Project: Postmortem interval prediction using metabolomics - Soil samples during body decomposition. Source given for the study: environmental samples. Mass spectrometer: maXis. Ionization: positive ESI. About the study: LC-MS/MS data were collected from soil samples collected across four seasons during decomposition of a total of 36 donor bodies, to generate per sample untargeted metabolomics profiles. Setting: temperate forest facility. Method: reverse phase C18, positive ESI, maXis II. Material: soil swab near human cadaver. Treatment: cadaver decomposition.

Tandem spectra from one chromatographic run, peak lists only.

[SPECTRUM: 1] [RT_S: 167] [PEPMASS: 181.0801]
105.027/80
119.087/65
125.055/60
130.961/53
137.100/60
157.979/100
163.003/61
163.089/76

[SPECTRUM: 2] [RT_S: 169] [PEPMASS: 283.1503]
97.058/20
123.042/17
133.063/16
139.116/13
163.080/23
167.061/17
212.201/15
231.130/14
255.159/16
265.145/22
265.232/30
265.242/31
281.154/16
283.150/100

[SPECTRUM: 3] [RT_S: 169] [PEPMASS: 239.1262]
95.087/100
117.093/41
123.036/47
123.119/46
125.064/38
150.101/52
153.080/52
163.022/87
163.076/91
165.087/41
192.100/40
195.169/49
215.015/57
220.097/37

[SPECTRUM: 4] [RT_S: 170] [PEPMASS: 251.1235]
105.063/4
145.062/5
161.065/5
162.060/6
162.095/5
177.090/5
187.057/7
193.056/4
214.990/5
216.012/4
227.096/5
249.088/5
249.109/9
251.125/100

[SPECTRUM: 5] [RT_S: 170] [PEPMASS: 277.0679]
105.029/7
136.844/6
148.998/8
159.045/10
160.987/8
179.001/5
187.997/6
191.074/8
205.088/8
215.009/5
258.156/7
260.126/5
274.071/5
277.064/100

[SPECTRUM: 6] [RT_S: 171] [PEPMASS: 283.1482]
101.064/50
115.080/27
123.042/100
124.035/19
127.081/21
139.116/19
153.123/26
183.092/21
215.972/20
225.106/46
263.228/21
265.145/26
265.251/39
281.141/28

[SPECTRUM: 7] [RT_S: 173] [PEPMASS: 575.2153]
140.050/8
233.050/9
233.071/22
237.077/9
261.111/30
262.127/8
299.060/9
337.106/100
338.100/22
365.082/8
365.133/87
366.147/19
391.142/12
573.191/17

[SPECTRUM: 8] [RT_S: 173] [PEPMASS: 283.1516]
99.044/28
111.110/21
115.074/27
121.072/29
135.120/42
167.083/21
177.167/25
181.051/35
211.104/32
216.052/31
221.233/23
265.148/40
265.254/37
283.156/100

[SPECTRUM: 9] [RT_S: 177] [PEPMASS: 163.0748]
101.097/25
105.005/10
105.035/42
106.039/19
142.039/14
160.071/9
163.072/100

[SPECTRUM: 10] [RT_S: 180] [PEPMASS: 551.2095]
167.063/31
183.069/36
218.093/27
233.117/100
234.121/41
293.141/22
337.105/95
338.111/68
365.131/29
401.128/42
401.161/44
403.173/70
419.163/25
549.252/22

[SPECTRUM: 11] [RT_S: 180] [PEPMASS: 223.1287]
99.047/4
105.033/5
121.094/4
129.090/6
167.070/4
177.051/4
179.147/3
195.061/5
195.138/4
197.001/4
207.127/5
214.095/6
223.132/100

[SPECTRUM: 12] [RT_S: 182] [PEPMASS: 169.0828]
81.032/40
105.034/32
106.039/95
109.106/100
113.057/44
122.069/73
123.900/25
150.013/46
151.101/64
152.149/78
154.041/95
